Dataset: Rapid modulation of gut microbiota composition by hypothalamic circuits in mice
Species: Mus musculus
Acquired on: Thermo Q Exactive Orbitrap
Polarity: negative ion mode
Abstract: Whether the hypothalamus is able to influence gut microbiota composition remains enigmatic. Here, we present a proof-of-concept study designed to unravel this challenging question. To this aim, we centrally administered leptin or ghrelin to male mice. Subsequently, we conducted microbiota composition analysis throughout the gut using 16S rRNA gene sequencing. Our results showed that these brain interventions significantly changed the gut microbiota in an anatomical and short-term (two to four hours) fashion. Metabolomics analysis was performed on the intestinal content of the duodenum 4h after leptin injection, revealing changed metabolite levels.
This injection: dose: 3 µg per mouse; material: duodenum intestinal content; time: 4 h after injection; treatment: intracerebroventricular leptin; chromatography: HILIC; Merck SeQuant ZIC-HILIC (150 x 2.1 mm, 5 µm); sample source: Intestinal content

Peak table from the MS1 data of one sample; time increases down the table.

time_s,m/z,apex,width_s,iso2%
294,501.2309,8.4e4,17,-
294,243.9924,8.3e4,23,-
294,100.0049,8.3e4,33,-
294,231.0514,7.5e4,13,-
294,265.1475,6.9e4,49,-
294,122.9771,6.9e4,33,-
294,249.0612,6.3e4,26,-
294,189.0048,6.1e4,23,-
294,205.0721,6.1e4,23,-
294,318.9629,5.9e4,33,-
294,208.9862,5.8e4,39,-
294,88.9886,5.4e4,17,-
294,195.0340,5.4e4,49,-
294,136.0163,5.2e4,56,-
294,154.9997,5.1e4,20,-
294,164.0477,5.1e4,27,-
294,189.8586,5.0e4,13,-
294,139.0160,4.8e4,33,-
294,220.0830,4.7e4,13,-
294,110.9770,4.3e4,46,-
294,107.9951,4.2e4,20,-
294,197.0130,4.2e4,39,-
294,157.0516,3.5e4,42,-
294,165.0204,3.5e4,46,-
294,175.0619,3.2e4,72,-
297,225.0079,6.6e5,23,-
297,175.0257,4.1e5,33,-
297,169.0516,3.9e5,33,-
297,421.1366,3.7e5,17,-
297,231.9319,3.7e5,30,-
297,136.8644,3.0e5,23,-
297,296.9815,2.3e5,52,-
297,404.1926,2.2e5,17,-
297,211.0020,2.0e5,23,-
297,123.0465,1.4e5,13,-
297,160.0447,1.3e5,26,-
297,201.0541,1.1e5,13,-
297,111.0101,1.1e5,49,-
297,183.0007,1.1e5,17,-
297,159.0310,1.1e5,23,-
297,255.0877,1.0e5,52,-
297,236.0052,9.2e4,33,-
297,411.1081,9.1e4,17,-
297,192.0345,8.7e4,26,-
297,80.9656,7.4e4,33,-
297,140.0114,6.9e4,266,-
297,114.0209,6.5e4,33,-
297,112.9829,6.3e4,36,-
297,310.9319,5.7e4,43,-
297,268.0306,5.7e4,49,-
297,85.0048,5.7e4,65,-
297,63.9925,4.4e4,49,-
297,221.0306,4.2e4,59,-
297,339.2001,3.8e4,33,-
297,190.9294,3.8e4,40,-
297,152.9875,3.7e4,26,-
297,696.4721,3.1e4,36,-
301,291.0984,4.8e5,16,-
301,539.1808,1.0e5,16,-
301,375.1321,8.7e4,17,-
301,85.0299,8.5e4,59,-
301,239.0597,8.1e4,43,-
301,109.0419,7.4e4,52,-
301,204.0703,4.9e4,46,-
301,122.0261,4.8e4,40,-
301,135.0212,4.6e4,52,-
301,228.9017,4.2e4,49,-
301,218.0859,3.1e4,23,-
304,357.0553,6.3e5,16,-
304,333.0940,4.7e5,13,-
304,151.0199,3.4e5,13,-
304,756.3418,3.2e5,16,-
304,182.9978,3.1e5,56,-
304,371.0055,3.0e5,13,-
304,229.0061,2.2e5,101,-
304,373.0028,2.2e5,16,-
304,61.9863,1.3e5,16,-
304,390.0978,1.3e5,13,-
304,110.0260,1.3e5,16,-
304,200.0570,1.2e5,13,-
304,328.0788,1.2e5,13,-
304,429.0647,9.4e4,13,-
304,140.0365,8.2e4,62,-
304,151.0161,8.1e4,23,-
304,112.9911,7.3e4,26,-
304,244.0591,6.9e4,13,-
304,126.0321,6.0e4,75,-
307,197.0322,2.6e5,16,-
307,187.0037,2.6e5,20,-
307,265.0188,1.8e5,16,-
307,90.9809,1.5e5,49,-
307,664.3036,1.4e5,16,-
307,108.0214,1.2e5,16,-
307,349.0892,1.2e5,16,-
307,278.9693,9.7e4,16,-
307,362.1028,9.1e4,20,-
307,280.9662,8.2e4,13,-
307,189.0005,7.6e4,16,-
307,569.3334,7.6e4,13,-
307,615.3408,7.2e4,16,-
307,475.0668,6.7e4,13,-
307,182.9239,6.1e4,101,-
307,84.2643,4.1e4,16,-
311,151.0326,3.2e5,13,-
311,158.0469,2.1e5,20,-
311,151.0355,1.6e5,13,-
311,273.1089,1.2e5,20,-
311,74.0379,7.0e4,13,-
311,150.9926,6.9e4,36,-
311,241.0585,6.3e4,13,-
311,225.0619,5.4e4,29,-
311,437.2675,5.0e4,23,-
311,123.9722,4.9e4,26,-
311,399.2753,3.2e4,33,-
311,555.3199,3.0e4,20,-
314,468.3329,2.3e5,13,-
314,165.0427,3.3e4,19,-
314,229.0850,2.8e4,33,-
317,444.3333,4.0e5,10,-
317,91.9905,1.3e5,43,-
317,183.0015,1.0e5,39,-
317,188.0936,8.3e4,16,-
317,155.0474,5.2e4,19,-
317,183.0559,4.9e4,101,-
317,229.0871,3.8e4,245,-
317,666.1636,2.3e4,19,-
320,129.0206,6.7e5,49,-
320,228.9851,2.3e5,59,-
320,236.0528,9.2e4,16,-
320,151.9999,3.5e4,78,-
320,114.0209,3.3e4,13,-
324,230.9979,4.3e5,59,-
324,136.8643,1.5e5,32,-
324,366.9845,1.2e5,36,-
324,183.0052,1.1e5,26,-
324,706.3132,1.0e5,49,-
324,226.0576,9.1e4,13,-
324,239.9973,6.7e4,49,-
324,193.0184,3.1e4,23,-
324,672.4697,2.9e4,16,-
327,132.8690,6.3e5,32,-
327,134.8663,3.1e5,35,-
327,145.0152,9.5e4,13,-
327,138.8612,2.9e4,13,-
330,513.9796,5.6e4,23,-
330,723.4989,3.6e4,23,-
330,71.7951,2.8e4,32,-
336,514.3167,5.1e5,45,-
336,168.9821,9.8e4,19,-
336,277.9973,3.7e4,29,-
343,180.0344,9.4e4,55,-
343,514.3585,9.3e4,35,-
346,515.3187,2.8e5,32,-
346,514.3360,2.7e5,42,-
346,514.3471,1.7e5,32,-
346,271.1276,7.9e4,35,-
349,128.5744,4.9e5,32,-
349,128.8251,1.3e5,29,-
349,471.2414,8.5e4,16,-
349,583.3120,8.5e4,13,-
353,357.0797,3.3e5,10,-
353,547.2933,2.2e5,13,-
353,383.1283,1.2e5,13,-
353,79.9565,3.6e4,62,-
356,80.9654,1.3e5,10,-
356,79.9555,3.3e4,65,-
356,399.2752,3.1e4,36,-
356,129.0399,2.1e4,26,-
359,128.0705,3.1e5,13,-
359,279.2328,4.5e4,53,-
359,91.0193,3.2e4,29,-
363,126.0320,5.1e4,56,-
366,147.0310,6.4e5,13,-
366,135.9721,6.1e5,20,-
366,510.2525,5.8e5,16,-
366,134.8662,5.1e5,20,-
366,182.9829,3.6e5,43,-
366,231.9319,3.5e5,16,-
366,66.0097,2.8e5,36,-
366,211.0021,2.8e5,10,-
366,528.2628,2.5e5,13,-
366,129.0206,2.4e5,16,-
366,238.0206,1.9e5,10,-
366,169.0516,1.9e5,16,-
366,83.0255,1.6e5,20,-
366,71.0139,1.4e5,20,-
366,144.9929,1.4e5,26,-
366,119.0362,1.1e5,20,-
366,124.9562,1.1e5,36,-
366,96.0099,1.1e5,20,-
366,237.0076,1.0e5,16,-
366,204.0340,6.8e4,13,-
366,90.9939,5.9e4,33,-
366,103.0048,5.9e4,36,-
366,165.0314,5.8e4,23,-
366,138.0208,5.7e4,23,-
366,700.5010,5.5e4,30,-
366,72.9932,5.3e4,33,-
366,84.0096,5.2e4,20,-
366,182.0467,4.9e4,30,-
